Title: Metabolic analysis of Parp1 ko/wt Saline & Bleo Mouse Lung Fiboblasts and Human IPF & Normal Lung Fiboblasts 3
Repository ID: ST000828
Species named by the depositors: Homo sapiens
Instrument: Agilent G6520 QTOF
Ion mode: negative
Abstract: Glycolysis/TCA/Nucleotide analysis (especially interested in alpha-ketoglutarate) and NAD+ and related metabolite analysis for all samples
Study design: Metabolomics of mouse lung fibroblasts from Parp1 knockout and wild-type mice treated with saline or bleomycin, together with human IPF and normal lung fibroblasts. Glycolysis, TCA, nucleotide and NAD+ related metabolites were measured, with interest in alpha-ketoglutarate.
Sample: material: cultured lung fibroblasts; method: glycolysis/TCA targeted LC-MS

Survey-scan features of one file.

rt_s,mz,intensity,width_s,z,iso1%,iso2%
11,176.988,1.4e3,39,-,-,-
20,1008.000,1.2e3,28,-,-,-
26,284.268,1.4e3,27,-,-,-
32,136.891,1.5e3,97,-,-,-
37,193.055,1.7e3,8,-,-,-
44,1008.008,1.3e3,23,-,-,-
48,227.201,1.6e3,124,-,-,-
56,154.946,1.5e3,82,-,-,-
57,263.052,1.2e3,8,-,-,-
67,208.934,1.8e3,88,-,-,-
76,151.055,2.1e3,7,-,-,-
77,805.984,1.5e5,5,1,16,3
77,785.978,7.1e3,5,-,-,-
77,935.964,2.3e3,4,-,-,-
77,1046.005,1.3e3,17,-,-,-
78,248.042,1.3e3,89,-,-,-
83,116.971,1.5e3,134,-,-,-
95,284.267,1.5e3,79,-,-,-
98,253.216,1.3e3,25,-,-,-
99,946.200,1.5e3,24,-,-,-
100,943.202,6.4e3,22,1,58,48
100,941.203,5.7e3,22,1,91,-
100,1015.223,2.1e3,25,1,86,-
101,1018.219,1.6e3,24,1,90,43
102,867.185,1.1e4,20,1,80,108
103,795.164,1.8e4,17,1,59,36
103,171.137,2.1e3,123,-,-,-
103,799.158,1.5e3,17,1,36,-
103,305.018,1.3e3,85,-,-,-
104,720.148,1.4e4,15,-,-,-
105,873.179,1.5e3,19,-,-,-
105,227.023,1.3e3,11,-,-,-
106,721.145,1.9e4,16,1,50,31
106,645.128,1.9e4,14,1,59,75
106,793.166,1.8e4,19,1,74,-
106,798.161,3.1e3,18,-,-,-
107,719.147,2.1e4,15,-,-,-
107,571.109,1.2e4,15,1,54,71
107,373.050,5.1e3,14,-,-,-
107,572.477,3.5e3,8,1,39,38
107,785.977,2.8e3,6,-,-,-
107,261.058,2.0e3,44,-,-,-
107,570.464,1.3e3,8,1,46,-
108,497.090,6.3e3,14,1,42,62
108,359.058,2.5e3,14,1,36,35
108,575.106,2.4e3,14,1,34,-
108,357.013,2.2e3,12,-,-,-
108,1017.221,2.2e3,32,-,-,-
108,433.070,1.3e3,12,-,-,-
108,725.143,1.3e3,17,-,-,-
108,375.040,1.3e3,12,-,-,-
109,437.288,2.6e3,11,1,33,29
109,447.063,2.6e3,13,1,45,-
109,479.219,2.2e3,24,1,33,44
109,415.304,2.2e3,12,-,-,-
109,389.288,1.3e3,11,1,27,-
110,371.064,6.6e3,14,1,36,-
110,300.037,2.1e3,12,-,-,-
110,374.049,2.1e3,13,-,-,-
110,243.056,2.0e3,15,-,-,-
111,239.059,2.9e5,16,1,22,13
111,165.040,2.5e5,16,1,14,8
111,313.078,2.2e5,16,1,28,17
111,223.028,2.0e5,15,1,20,13
111,149.009,4.4e4,17,1,14,9
111,91.022,4.4e4,16,1,7,4
111,297.046,4.4e4,15,1,28,22
111,317.074,2.9e3,13,1,30,-
111,241.212,1.8e3,17,-,-,-
112,840.567,5.6e3,13,1,49,43
112,423.070,2.2e3,13,1,35,49
112,814.544,1.2e3,9,-,-,-
113,766.515,7.0e3,22,1,45,-
113,864.574,2.5e3,11,1,56,72
113,445.186,2.2e3,14,1,30,-
113,868.599,1.8e3,17,1,65,47
114,790.558,1.5e4,12,1,50,79
114,818.584,6.9e3,11,1,46,24
114,816.564,6.4e3,11,1,55,-
115,794.550,4.5e3,20,1,39,29
115,764.540,4.4e3,12,1,51,-
115,740.499,1.8e3,16,1,35,45
115,788.541,1.7e3,13,-,-,-
116,768.522,5.3e3,27,1,38,29
116,761.576,1.8e3,10,-,-,-
117,554.343,6.0e3,11,1,31,-
117,530.300,3.8e3,11,1,32,43
117,582.375,3.7e3,11,1,34,-
117,556.323,1.9e3,11,-,-,-
117,580.357,1.5e3,9,1,42,-
119,558.332,2.1e3,12,1,43,-
124,217.002,3.6e3,45,-,-,-
125,249.033,1.8e3,23,-,-,-
125,682.584,1.7e3,23,1,54,-
127,143.107,1.5e3,75,-,-,-
129,193.053,2.0e3,138,-,-,-
132,227.203,1.4e3,6,-,-,-
134,241.216,1.8e3,36,-,-,-
139,123.044,5.9e3,21,1,11,-
140,121.031,4.0e3,27,-,-,-
142,150.011,1.3e3,6,-,-,-
144,715.971,1.6e3,47,-,-,-
146,235.179,2.4e3,16,-,-,-
147,959.976,2.6e3,32,-,-,-
147,602.342,1.7e3,11,1,41,-
147,233.153,1.6e3,9,-,-,-
148,554.344,2.3e4,10,1,30,-
148,939.999,1.2e4,28,1,19,-
148,582.375,1.0e4,9,1,34,14
148,229.086,3.6e3,12,1,15,-
148,580.357,3.4e3,9,1,26,-
148,480.307,2.7e3,9,1,31,-
148,552.329,2.1e3,9,1,44,-
148,819.592,1.5e3,12,1,57,26
149,530.300,1.3e4,11,1,29,39
149,792.569,7.4e3,10,1,49,30
149,558.330,5.7e3,11,1,32,36
149,761.580,5.3e3,9,-,-,-
149,556.327,4.9e3,10,1,31,-
149,578.338,2.8e3,10,1,37,-
149,737.533,2.4e3,14,-,-,-
149,528.288,1.4e3,10,1,46,-
150,774.541,2.5e3,15,-,-,-
150,772.527,2.3e3,14,-,-,-
150,776.556,1.5e3,20,-,-,-
151,151.049,1.2e3,7,-,-,-
152,746.511,8.2e3,15,-,-,-
152,764.529,3.7e3,15,1,46,-
152,739.520,2.1e3,23,-,-,-
152,788.529,1.3e3,9,-,-,-
153,259.096,6.4e3,13,1,18,-
153,748.526,5.7e3,18,-,-,-
155,740.515,1.5e3,24,-,-,-
156,723.510,3.9e3,36,1,42,-
156,738.508,3.4e3,15,-,-,-
156,749.529,2.5e3,18,-,-,-
156,129.091,1.2e3,55,-,-,-
157,153.055,3.6e3,18,1,13,-
157,796.022,1.4e3,51,-,-,-
158,116.972,1.4e3,52,-,-,-
159,722.511,7.9e3,18,-,-,-
159,750.539,3.5e3,29,-,-,-
160,256.234,1.9e3,16,-,-,-
160,227.201,1.6e3,27,-,-,-
161,714.506,1.3e3,19,-,-,-
162,716.522,1.4e3,17,1,37,-
165,289.107,4.9e3,14,1,21,-
166,571.109,1.6e3,24,-,-,-
167,498.930,1.3e3,10,-,-,-
167,176.987,1.3e3,166,-,-,-
168,171.138,1.8e3,28,-,-,-
173,865.502,4.6e3,12,1,62,-
173,867.515,2.7e3,11,1,41,-
173,751.538,2.3e3,35,-,-,-
173,724.505,1.7e3,11,-,-,-
173,700.510,1.6e3,17,-,-,-
174,841.501,2.1e3,13,1,47,-
174,725.513,1.7e3,15,1,57,-
176,673.480,3.6e3,16,1,46,-
176,821.530,2.8e3,19,-,-,-
176,699.496,2.4e3,14,-,-,-
176,727.531,1.5e3,18,-,-,-
177,819.516,6.2e3,16,1,50,-
177,249.030,2.1e3,29,-,-,-
178,817.502,3.2e3,15,1,61,-
179,701.511,2.8e3,17,1,49,21
179,822.534,1.5e3,20,1,64,-
179,687.496,1.3e3,15,1,37,-
179,791.504,1.2e3,11,-,-,-
180,675.494,1.3e3,17,1,45,-
181,659.465,1.4e3,13,-,-,-
185,464.312,1.8e3,12,-,-,-
185,604.460,1.7e3,15,-,-,-
185,574.450,1.6e3,13,1,36,-
186,462.296,1.3e3,15,-,-,-
187,421.225,1.3e4,12,-,-,-
187,798.535,1.7e3,17,-,-,-
188,465.303,8.5e3,13,1,37,16
189,423.225,1.3e3,12,-,-,-
190,795.515,9.7e3,17,1,42,-
190,480.307,5.4e3,13,1,34,7
190,422.228,3.4e3,13,-,-,-
190,193.063,2.1e3,13,-,-,-
191,793.501,1.7e4,15,1,54,-
191,771.514,5.5e3,26,1,44,-
191,797.529,3.8e3,16,-,-,-
191,775.544,2.3e3,29,-,-,-
191,524.276,1.8e3,13,1,27,-
192,436.282,4.6e3,15,-,-,-
192,767.490,2.9e3,17,1,52,-
192,171.137,1.9e3,67,-,-,-
193,769.501,1.4e4,18,1,48,-
193,253.091,2.6e3,19,-,-,-
193,235.178,1.3e3,12,-,-,-
194,773.531,5.6e3,28,1,47,-
194,223.025,2.5e3,24,1,27,-
194,478.291,2.1e3,14,1,35,-
194,302.065,1.9e3,20,-,-,-
195,500.276,2.1e3,16,1,41,-
195,134.046,2.0e3,15,-,-,-
